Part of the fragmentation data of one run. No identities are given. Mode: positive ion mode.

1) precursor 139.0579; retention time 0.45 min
m/z (Th) | intensity
93.0501 | 100
121.0443 | 68
137.0503 | 37
119.0398 | 23
110.0405 | 21
139.0547 | 19
95.0660 | 16
94.0498 | 10
66.0403 | 7
92.0296 | 6

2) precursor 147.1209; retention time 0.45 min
m/z (Th) | intensity
84.0864 | 100
100.1168 | 82
84.0500 | 52
85.0939 | 31
70.0725 | 10
101.1189 | 6
86.1008 | 6
72.0887 | 5
91.0617 | 5

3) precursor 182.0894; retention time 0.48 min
m/z (Th) | intensity
91.0598 | 100
136.0806 | 61
119.0539 | 56
95.0548 | 45
123.0490 | 42
107.0542 | 19
105.0496 | 12
147.0488 | 7
118.0701 | 6
77.0447 | 5
92.0643 | 5
84.0868 | 4

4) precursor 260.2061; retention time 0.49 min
m/z (Th) | intensity
84.0863 | 100
86.1021 | 73
130.0543 | 60
132.1067 | 39
130.0910 | 38
195.1171 | 28
213.1266 | 23
84.0510 | 21
147.0803 | 19
170.0856 | 15
147.1188 | 12
129.1070 | 11
168.1060 | 10
114.0592 | 7
70.0694 | 6
187.1114 | 6
122.1017 | 5
142.0548 | 5
110.0762 | 5
101.0751 | 4
144.0676 | 4
85.0910 | 4

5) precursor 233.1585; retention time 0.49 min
m/z (Th) | intensity
86.1024 | 100
110.0766 | 50
84.0866 | 36
130.0911 | 20
102.0616 | 16
69.0755 | 11
74.0673 | 9
70.0719 | 8
84.0518 | 8
147.1190 | 7
116.0750 | 7
132.1051 | 7
142.0903 | 6
138.0586 | 6
136.0752 | 6
151.0483 | 6
129.1065 | 5
159.0631 | 5
82.0583 | 5
87.1088 | 5
144.0726 | 5
72.0875 | 5

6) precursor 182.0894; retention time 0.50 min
m/z (Th) | intensity
91.0598 | 100
136.0805 | 70
119.0542 | 57
123.0490 | 45
95.0545 | 45
107.0541 | 19
105.0497 | 12
147.0479 | 7
118.0701 | 7
92.0634 | 7
84.0862 | 5
77.0447 | 5
109.0707 | 4
137.0846 | 4

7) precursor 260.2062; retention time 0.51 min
m/z (Th) | intensity
84.0865 | 100
86.1020 | 62
130.0547 | 55
132.1066 | 31
195.1168 | 30
213.1272 | 29
130.0910 | 24
147.0808 | 21
84.0501 | 15
147.1170 | 12
129.1070 | 10
168.1068 | 9
170.0859 | 9
142.0551 | 8
85.0901 | 7
114.0593 | 7
187.1135 | 6
70.0703 | 5
196.1192 | 4

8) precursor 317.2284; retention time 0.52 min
m/z (Th) | intensity
143.1224 | 100
137.0503 | 91
110.0763 | 90
130.0908 | 73
86.1023 | 72
147.1177 | 70
184.0679 | 60
84.0866 | 54
129.1067 | 53
136.0794 | 29
204.1387 | 26
182.0857 | 24
165.0604 | 21
189.1271 | 18
118.0918 | 16
104.1134 | 14
187.1141 | 14
217.1249 | 14
116.0750 | 12
130.0546 | 12
156.0806 | 12
132.1051 | 11

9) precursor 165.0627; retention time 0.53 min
m/z (Th) | intensity
95.0544 | 100
105.0495 | 41
123.0482 | 32
91.0593 | 32
119.0539 | 31
77.0449 | 17
84.0857 | 16
120.0618 | 9
84.9651 | 9
103.0607 | 8
110.0787 | 8
106.0511 | 5
65.0448 | 4

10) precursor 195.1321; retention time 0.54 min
m/z (Th) | intensity
84.0866 | 100
84.0506 | 55
86.1022 | 32
130.0915 | 25
129.1060 | 22
146.0652 | 16
110.0770 | 16
147.1194 | 11
135.0529 | 6
193.1374 | 5
128.0559 | 5
102.0590 | 5
110.0151 | 4

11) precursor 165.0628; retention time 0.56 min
m/z (Th) | intensity
95.0545 | 100
105.0498 | 63
91.0597 | 45
123.0488 | 36
77.0452 | 20
119.0539 | 19
110.0759 | 15
103.0590 | 15
120.0612 | 10
94.0480 | 9
84.0870 | 9
84.9633 | 8
96.0570 | 6
106.0559 | 6
102.9761 | 6
65.0453 | 5
130.0920 | 4

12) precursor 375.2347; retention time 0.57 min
m/z (Th) | intensity
201.1273 | 100
147.1175 | 76
130.0915 | 61
129.1078 | 47
86.1020 | 35
84.0869 | 31
136.0811 | 26
156.1060 | 22
260.2000 | 21
182.0860 | 16
141.1061 | 14
132.1052 | 14
246.1185 | 14
202.1321 | 14
183.1180 | 13
130.0549 | 9
147.0808 | 9
157.1055 | 9
200.1479 | 8
84.0498 | 8
165.0621 | 8
262.1413 | 8

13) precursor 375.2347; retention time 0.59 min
m/z (Th) | intensity
201.1277 | 100
130.0904 | 73
147.1181 | 59
129.1070 | 45
84.0869 | 45
86.1020 | 43
260.2006 | 27
156.1064 | 21
110.0763 | 18
246.1175 | 17
183.1179 | 15
158.0956 | 14
141.1056 | 14
130.0544 | 13
136.0801 | 12
202.1324 | 11
330.1736 | 10
132.1078 | 10
182.0842 | 10
84.0507 | 9
165.0592 | 9
215.1427 | 9

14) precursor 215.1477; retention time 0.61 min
m/z (Th) | intensity
84.0861 | 100
130.0922 | 39
70.0719 | 36
110.0756 | 32
84.9662 | 15
129.1064 | 14
86.1017 | 13
156.0833 | 11
203.0566 | 10
147.1161 | 9
136.0758 | 8
116.0744 | 8
84.0500 | 8
72.0871 | 7
91.0596 | 6
158.0908 | 6
95.0654 | 6
149.0776 | 6
160.0518 | 5
70.0332 | 5
106.0702 | 5
125.0770 | 5

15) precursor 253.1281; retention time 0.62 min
m/z (Th) | intensity
136.0805 | 100
165.0602 | 37
84.0873 | 31
182.0864 | 30
120.0856 | 29
123.0486 | 28
130.0899 | 27
110.0755 | 24
84.0503 | 21
137.0523 | 18
129.1089 | 16
119.0532 | 16
147.0474 | 12
147.1180 | 10
121.0716 | 10
91.0601 | 9
197.0640 | 9
86.1016 | 8
156.0828 | 8
137.0825 | 8
148.0827 | 7
163.0514 | 7

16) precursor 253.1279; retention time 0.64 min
m/z (Th) | intensity
136.0798 | 100
165.0590 | 44
123.0490 | 43
84.0865 | 40
120.0850 | 32
130.0920 | 27
110.0755 | 22
119.0550 | 20
147.1177 | 17
129.1073 | 17
84.0505 | 16
86.1038 | 15
147.0499 | 15
182.0860 | 15
137.0505 | 14
91.0604 | 12
74.0663 | 8
133.0359 | 8
104.0573 | 8
102.0592 | 8
136.0454 | 8
150.0612 | 7

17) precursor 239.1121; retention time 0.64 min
m/z (Th) | intensity
136.0800 | 100
84.0866 | 26
123.0484 | 26
165.0584 | 22
146.0639 | 17
119.0532 | 15
147.0486 | 15
130.0900 | 14
91.0594 | 14
84.0512 | 11
86.1032 | 11
147.1188 | 7
162.0613 | 7
110.0765 | 6
150.0587 | 6
182.0843 | 5
98.0669 | 5
95.0537 | 5
137.0808 | 5
129.1066 | 5

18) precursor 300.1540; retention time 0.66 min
m/z (Th) | intensity
121.0697 | 100
150.0971 | 19
282.1352 | 16
110.0756 | 9
122.0735 | 8
264.1251 | 6
84.0872 | 5
156.0830 | 5
86.1028 | 5
143.1224 | 4

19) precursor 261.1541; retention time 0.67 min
m/z (Th) | intensity
84.0865 | 100
86.1021 | 62
130.0540 | 28
84.0504 | 24
129.1072 | 24
130.0902 | 21
148.0648 | 12
102.0612 | 12
147.1172 | 9
85.0896 | 9
110.0761 | 9
213.1270 | 8
195.1176 | 6
87.1046 | 5
72.0865 | 5
139.0913 | 5
143.1231 | 5
69.0759 | 4
142.0549 | 4
70.0717 | 4

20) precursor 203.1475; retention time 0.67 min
m/z (Th) | intensity
86.1017 | 100
84.0858 | 21
130.0909 | 11
87.1052 | 9
116.0755 | 8
110.0762 | 8
91.0590 | 7
69.0750 | 6
70.0718 | 6
166.1288 | 6
136.0816 | 5
147.1166 | 5
130.0550 | 5
138.0609 | 5
82.0719 | 4
84.0498 | 4
182.9851 | 4
102.0618 | 4
175.1246 | 4
158.1001 | 4

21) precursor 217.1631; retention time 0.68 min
m/z (Th) | intensity
84.0866 | 100
130.0910 | 48
72.0855 | 42
70.0711 | 27
129.1069 | 23
147.1185 | 16
86.1008 | 15
116.0770 | 14
141.1073 | 7
74.0672 | 7
130.0571 | 6
119.0236 | 5
110.0777 | 5
146.0635 | 5
129.0072 | 5
84.0513 | 5
139.0965 | 5
147.0200 | 5
173.1074 | 4
191.0456 | 4
156.1178 | 4
85.0896 | 4

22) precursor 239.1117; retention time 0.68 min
m/z (Th) | intensity
136.0806 | 100
123.0492 | 32
119.0540 | 27
165.0590 | 22
84.0868 | 17
91.0595 | 14
147.0488 | 14
130.0918 | 13
146.0656 | 12
147.1168 | 9
86.1018 | 9
129.1074 | 8
110.0761 | 8
137.0830 | 7
162.0604 | 7
84.0491 | 6
95.0517 | 5

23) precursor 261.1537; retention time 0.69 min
m/z (Th) | intensity
84.0866 | 100
86.1021 | 81
84.0501 | 27
130.0544 | 27
148.0653 | 20
129.1062 | 17
130.0915 | 16
102.0605 | 12
195.1172 | 8
246.0891 | 8
147.1172 | 8
72.0853 | 8
110.0752 | 7
170.0848 | 7
69.0770 | 7
85.0901 | 6
167.0847 | 4
147.0840 | 4
118.0921 | 4

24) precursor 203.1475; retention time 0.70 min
m/z (Th) | intensity
86.1018 | 100
84.0870 | 28
130.0906 | 15
70.0718 | 11
69.0763 | 8
87.1056 | 8
116.0744 | 7
120.0844 | 7
91.0604 | 7
110.0769 | 6
129.1072 | 6
119.0542 | 6
84.0500 | 5
175.1237 | 5
147.1184 | 5
136.0776 | 5
138.1314 | 5
72.0861 | 5
166.1315 | 5
174.9903 | 4
147.0882 | 4

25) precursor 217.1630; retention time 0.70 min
m/z (Th) | intensity
84.0863 | 100
130.0910 | 46
72.0871 | 45
129.1070 | 18
86.1024 | 16
70.0723 | 11
116.0754 | 8
147.1184 | 8
130.0521 | 7
84.0513 | 6
147.0212 | 5
85.0899 | 5
147.0455 | 5
119.0266 | 5
110.0769 | 4
154.0836 | 4

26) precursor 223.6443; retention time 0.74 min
m/z (Th) | intensity
162.0594 | 100
84.0870 | 38
130.0915 | 26
134.0652 | 24
144.0498 | 24
116.0535 | 14
86.1020 | 13
84.0495 | 11
106.0698 | 11
163.0627 | 10
129.1080 | 10
164.0387 | 9
147.1168 | 8
107.0540 | 5
124.0442 | 4

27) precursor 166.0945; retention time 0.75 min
m/z (Th) | intensity
120.0856 | 100
103.0592 | 73
105.0497 | 11
93.0753 | 7
91.0594 | 6
104.0622 | 6
121.0887 | 6
95.0544 | 5
79.0602 | 4

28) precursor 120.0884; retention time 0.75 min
m/z (Th) | intensity
103.0596 | 100
105.0493 | 57
91.0603 | 45
95.0541 | 31
77.0444 | 24
120.0860 | 11
104.0619 | 6
102.0501 | 6
118.0713 | 6
106.0531 | 5

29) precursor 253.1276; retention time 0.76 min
m/z (Th) | intensity
136.0800 | 100
165.0591 | 45
120.0856 | 43
123.0490 | 34
130.0915 | 21
84.0866 | 18
119.0531 | 16
147.0485 | 15
110.0755 | 13
182.0862 | 12
129.1077 | 11
137.0507 | 9
86.1018 | 8
91.0607 | 7
137.0820 | 7
84.0513 | 7
147.1167 | 6
103.0584 | 6
136.0448 | 5
118.0688 | 5
156.0820 | 5
166.0631 | 5

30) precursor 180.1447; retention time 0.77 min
m/z (Th) | intensity
84.0860 | 100
91.0596 | 86
136.0803 | 50
119.0544 | 41
130.0914 | 40
95.0549 | 36
123.0490 | 36
86.1016 | 28
110.0750 | 20
147.1187 | 17
72.0885 | 16
94.0700 | 13
150.0607 | 13
133.0539 | 10
107.0582 | 7
147.0460 | 6
129.1068 | 6
121.0693 | 5

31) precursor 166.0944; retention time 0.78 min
m/z (Th) | intensity
120.0856 | 100
103.0594 | 76
105.0498 | 12
93.0753 | 8
121.0888 | 7
91.0594 | 7
104.0626 | 5
95.0544 | 5
79.0601 | 5

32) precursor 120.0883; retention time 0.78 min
m/z (Th) | intensity
103.0594 | 100
105.0498 | 76
95.0545 | 46
91.0600 | 38
77.0448 | 33
120.0852 | 19
102.0511 | 12
118.0687 | 10
104.0607 | 8
106.0555 | 7
96.0586 | 5

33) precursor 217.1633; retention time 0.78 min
m/z (Th) | intensity
72.0869 | 100
84.0865 | 27
86.1011 | 14
130.0909 | 11
110.0754 | 8
70.0709 | 7
116.0743 | 6
129.1049 | 6
74.0659 | 5
147.1167 | 5
211.0195 | 5

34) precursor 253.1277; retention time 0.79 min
m/z (Th) | intensity
136.0799 | 100
165.0585 | 41
120.0855 | 37
123.0487 | 34
84.0864 | 26
147.0483 | 19
130.0911 | 16
137.0503 | 16
119.0537 | 15
182.0846 | 13
110.0754 | 10
129.1071 | 10
103.0593 | 10
86.1014 | 9
91.0589 | 9
84.0504 | 7
147.1167 | 7
175.1234 | 6
137.0841 | 5
136.0427 | 5

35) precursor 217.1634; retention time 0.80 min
m/z (Th) | intensity
72.0868 | 100
84.0864 | 23
130.0900 | 12
86.1018 | 10
116.0761 | 9
110.0766 | 5

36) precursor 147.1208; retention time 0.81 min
m/z (Th) | intensity
84.0863 | 100
84.0501 | 41
105.0498 | 19
103.0599 | 16
100.1171 | 10
91.0603 | 8
67.0618 | 7
85.0898 | 7
95.0548 | 7
120.0855 | 5
107.0547 | 5
130.0906 | 5

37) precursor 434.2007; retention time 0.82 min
m/z (Th) | intensity
137.0507 | 100
169.1015 | 31
201.0720 | 20
392.1786 | 16
323.1599 | 12
127.0908 | 9
138.0515 | 9
416.1822 | 8
240.1753 | 7
257.2006 | 7
120.0871 | 7
147.1172 | 7
217.1582 | 7
187.1128 | 7
306.1362 | 6
183.1168 | 5
289.1724 | 5
110.0757 | 5
272.1446 | 5
86.1016 | 5
129.1063 | 5
159.0624 | 5

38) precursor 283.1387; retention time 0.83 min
m/z (Th) | intensity
152.0611 | 100
120.0852 | 31
136.0804 | 20
165.0584 | 13
135.0350 | 11
153.0451 | 10
182.0865 | 7
123.0478 | 6
153.0626 | 6
74.0666 | 5

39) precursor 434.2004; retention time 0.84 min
m/z (Th) | intensity
137.0503 | 100
169.1001 | 28
201.0723 | 19
392.1812 | 13
416.1787 | 10
323.1600 | 10
127.0911 | 9
147.1182 | 8
217.1586 | 8
306.1338 | 7
130.0900 | 6
84.0865 | 6
272.1478 | 6
187.1100 | 6
72.0870 | 6
183.1172 | 5
159.0635 | 5
432.2834 | 5
129.1061 | 5
182.0858 | 5
138.0526 | 5
304.1213 | 5

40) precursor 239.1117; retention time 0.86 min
m/z (Th) | intensity
136.0804 | 100
123.0487 | 30
165.0592 | 23
119.0539 | 21
91.0600 | 16
147.0484 | 15
137.0823 | 9
84.0862 | 7
182.0844 | 6
162.0589 | 6
84.0505 | 5
95.0543 | 4

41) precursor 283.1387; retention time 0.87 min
m/z (Th) | intensity
152.0607 | 100
120.0855 | 62
136.0806 | 40
165.0593 | 18
153.0459 | 13
123.0497 | 11
135.0345 | 9
182.0863 | 9
119.0534 | 9
74.0655 | 8
110.0749 | 8
84.0859 | 7
147.0461 | 6
103.0586 | 6
130.0900 | 5
91.0581 | 5
121.0908 | 4
129.1073 | 4

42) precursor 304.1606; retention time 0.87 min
m/z (Th) | intensity
110.0757 | 100
143.1231 | 31
86.1017 | 29
129.1067 | 28
130.0923 | 23
84.0861 | 22
159.0795 | 18
84.0502 | 11
156.0809 | 10
238.0063 | 9
120.0856 | 9
136.0792 | 9
72.0884 | 8
141.0702 | 8
83.0670 | 7
118.0872 | 7
175.1098 | 7
93.0504 | 7
147.1159 | 7
104.0577 | 7
124.0436 | 7
212.1218 | 6

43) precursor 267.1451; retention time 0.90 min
m/z (Th) | intensity
120.0854 | 100
137.0507 | 59
152.0613 | 10
103.0584 | 9
110.0765 | 8
84.0875 | 7
136.0799 | 7
121.0895 | 6
129.1048 | 5
86.1030 | 5
130.0925 | 4
123.0487 | 4

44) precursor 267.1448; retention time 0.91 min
m/z (Th) | intensity
120.0855 | 100
137.0506 | 32
152.0620 | 14
103.0593 | 10
110.0770 | 9
121.0888 | 8
84.0861 | 6
147.1172 | 6
86.1021 | 5
130.0905 | 4
129.1086 | 4
136.0791 | 4

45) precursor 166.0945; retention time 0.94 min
m/z (Th) | intensity
120.0856 | 100
103.0594 | 78
105.0497 | 11
91.0597 | 7
121.0888 | 7
93.0752 | 7
104.0626 | 5
79.0605 | 5
95.0545 | 5
77.0447 | 4

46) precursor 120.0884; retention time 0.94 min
m/z (Th) | intensity
103.0592 | 100
105.0497 | 70
91.0598 | 44
77.0446 | 35
95.0540 | 30
120.0862 | 18
104.0620 | 15
118.0702 | 13
106.0519 | 7
102.0526 | 7
93.0730 | 4
92.0622 | 4

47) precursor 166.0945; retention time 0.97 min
m/z (Th) | intensity
120.0857 | 100
103.0594 | 75
105.0499 | 11
91.0595 | 8
93.0755 | 7
121.0887 | 7
95.0547 | 5
104.0627 | 5
79.0601 | 5
77.0445 | 5

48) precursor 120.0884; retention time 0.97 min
m/z (Th) | intensity
103.0592 | 100
105.0495 | 66
91.0594 | 49
77.0448 | 32
95.0542 | 32
120.0850 | 18
104.0620 | 17
118.0701 | 10
102.0508 | 9
106.0526 | 8
93.0754 | 6

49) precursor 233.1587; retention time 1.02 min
m/z (Th) | intensity
86.1022 | 100
74.0659 | 61
132.1073 | 38
110.0753 | 15
84.0863 | 14
120.0863 | 13
187.1488 | 12
142.1276 | 12
84.0505 | 8
72.0876 | 8
87.1063 | 7
130.0915 | 6
156.0820 | 6
91.0592 | 5
133.1110 | 5
129.1073 | 5
136.0824 | 4
188.1549 | 4

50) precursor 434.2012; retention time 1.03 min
m/z (Th) | intensity
169.1011 | 100
201.0734 | 84
392.1809 | 49
323.1606 | 39
127.0914 | 35
416.1808 | 27
272.1459 | 22
306.1335 | 21
257.2019 | 20
289.1719 | 18
374.1709 | 18
235.0600 | 17
159.0637 | 17
240.1749 | 15
183.1172 | 12
347.1604 | 11
84.0863 | 11
393.1870 | 11
417.1655 | 10
112.0433 | 10
170.1043 | 9
151.0917 | 9

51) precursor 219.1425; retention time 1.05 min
m/z (Th) | intensity
86.1021 | 100
132.1073 | 46
72.0866 | 21
120.0841 | 18
60.0510 | 9
132.0495 | 9
84.0859 | 8
173.1316 | 8
103.0588 | 7
158.0668 | 7
130.0923 | 7
87.1052 | 6
136.0803 | 5
157.0815 | 5
70.0728 | 5

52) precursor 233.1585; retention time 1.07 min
m/z (Th) | intensity
86.1021 | 100
74.0661 | 81
132.1069 | 35
142.1277 | 18
187.1483 | 13
110.0761 | 10
84.0880 | 9
84.0491 | 7
69.0752 | 5
75.0690 | 5
120.0854 | 5

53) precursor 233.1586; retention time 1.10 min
m/z (Th) | intensity
86.1019 | 100
74.0661 | 75
132.1065 | 38
187.1482 | 13
110.0781 | 13
142.1262 | 11
120.0862 | 8
84.0856 | 7
84.0502 | 6
124.1173 | 5
113.0779 | 5
69.0762 | 5
130.0914 | 5
158.0980 | 5

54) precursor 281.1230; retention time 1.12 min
m/z (Th) | intensity
120.0854 | 100
235.1829 | 18
110.0768 | 13
84.0862 | 12
86.1026 | 10
121.0881 | 9
129.1064 | 8
151.1252 | 7
103.0581 | 6
147.1165 | 6
136.0809 | 6
150.0827 | 5
130.0917 | 5
219.1880 | 5
84.0494 | 5
107.0537 | 5

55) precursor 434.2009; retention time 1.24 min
m/z (Th) | intensity
169.1017 | 100
201.0733 | 80
392.1809 | 47
127.0914 | 45
323.1591 | 39
306.1340 | 25
272.1453 | 24
416.1818 | 24
159.0629 | 21
235.0613 | 19
289.1727 | 19
257.2014 | 18
374.1703 | 17
240.1749 | 16
183.1176 | 13
170.1052 | 11
304.1176 | 10
417.1690 | 10
72.0863 | 10
233.1532 | 10
112.0447 | 9
215.0898 | 9

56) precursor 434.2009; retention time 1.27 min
m/z (Th) | intensity
169.1015 | 100
201.0729 | 75
392.1808 | 47
323.1594 | 43
127.0912 | 36
416.1802 | 25
257.2004 | 23
272.1458 | 23
240.1747 | 22
374.1706 | 21
306.1326 | 20
289.1723 | 19
159.0629 | 16
235.0606 | 15
183.1176 | 12
417.1700 | 12
304.1171 | 11
347.1596 | 11
375.1559 | 11
215.0894 | 10
170.1049 | 9
233.1535 | 9

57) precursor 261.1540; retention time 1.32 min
m/z (Th) | intensity
84.0503 | 100
86.1021 | 76
132.1067 | 44
197.1324 | 33
102.0593 | 19
84.0864 | 11
143.1219 | 10
83.0657 | 10
242.1520 | 9
129.0702 | 6
85.0527 | 5
243.1377 | 5
129.1083 | 5
110.0762 | 5
141.0722 | 4

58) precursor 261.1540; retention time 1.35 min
m/z (Th) | intensity
84.0501 | 100
86.1022 | 69
132.1066 | 36
197.1323 | 25
102.0605 | 24
84.0870 | 7
130.0910 | 6
120.0864 | 6
129.1074 | 5
143.1227 | 5
85.0542 | 5
83.0654 | 4

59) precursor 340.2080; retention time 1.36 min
m/z (Th) | intensity
110.0764 | 100
136.0839 | 39
181.1136 | 30
209.1084 | 18
182.0880 | 13
120.0854 | 11
160.0798 | 11
165.0569 | 9
193.1043 | 8
156.0783 | 7
147.1171 | 7
86.1016 | 6
129.1093 | 6
192.0823 | 6
93.0497 | 5
111.0822 | 5
340.2058 | 5
119.0542 | 5
74.0653 | 5
115.0920 | 5
293.1911 | 5
138.0722 | 4

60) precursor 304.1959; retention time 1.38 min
m/z (Th) | intensity
86.1019 | 100
157.1383 | 43
187.1491 | 40
127.0552 | 32
132.1066 | 28
215.1447 | 19
84.0866 | 18
157.1016 | 17
102.0606 | 16
70.0705 | 15
201.1281 | 13
142.1258 | 13
130.0889 | 12
183.1161 | 11
129.1067 | 10
101.0774 | 9
130.0539 | 9
263.9105 | 9
145.0634 | 9
143.1225 | 8
223.0610 | 8
88.0445 | 8

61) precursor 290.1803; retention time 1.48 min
m/z (Th) | intensity
86.1018 | 100
143.1224 | 49
173.1322 | 33
130.0902 | 26
84.0874 | 26
159.0946 | 25
129.1074 | 21
110.0759 | 14
132.0863 | 12
130.0739 | 12
84.0495 | 11
203.9986 | 11
147.1176 | 10
222.0126 | 10
120.0736 | 9
144.0836 | 9
170.0657 | 8
201.1338 | 8
240.0208 | 8
136.0793 | 8
72.0841 | 7
144.1274 | 7

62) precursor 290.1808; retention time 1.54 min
m/z (Th) | intensity
86.1019 | 100
143.1218 | 45
159.0955 | 32
173.1326 | 31
130.0904 | 25
84.0869 | 22
129.1071 | 22
84.0504 | 18
222.0088 | 17
102.0593 | 14
147.1169 | 12
74.0657 | 11
120.0858 | 11
132.0869 | 11
136.0815 | 10
131.0860 | 9
240.0190 | 9
128.1101 | 9
113.0758 | 8
187.1485 | 8
132.1079 | 7
110.0750 | 7

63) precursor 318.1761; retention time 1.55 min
m/z (Th) | intensity
86.1014 | 100
201.1277 | 55
143.1219 | 54
173.1338 | 31
215.1420 | 20
84.0504 | 19
156.1075 | 18
124.0442 | 17
197.1331 | 15
152.0401 | 15
148.0651 | 15
169.0673 | 14
141.0694 | 14
141.1072 | 13
70.0711 | 12
183.1175 | 12
84.0855 | 12
185.1688 | 11
129.1086 | 11
170.0474 | 11
72.0864 | 11
155.1234 | 9

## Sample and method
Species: Mus musculus
Instrument: impact
Sample: extract: 50% methanol; treatment: uninfected control; method: LC-MS C18 positive ESI, maXis Impact; time: day 64 post-infection; latitude and longitude as deposited: 32.84 N, 117.26 W; material: feces; health: healthy; infection phase: post
Tags: Chagas, fecal, Trypanosoma cruzi
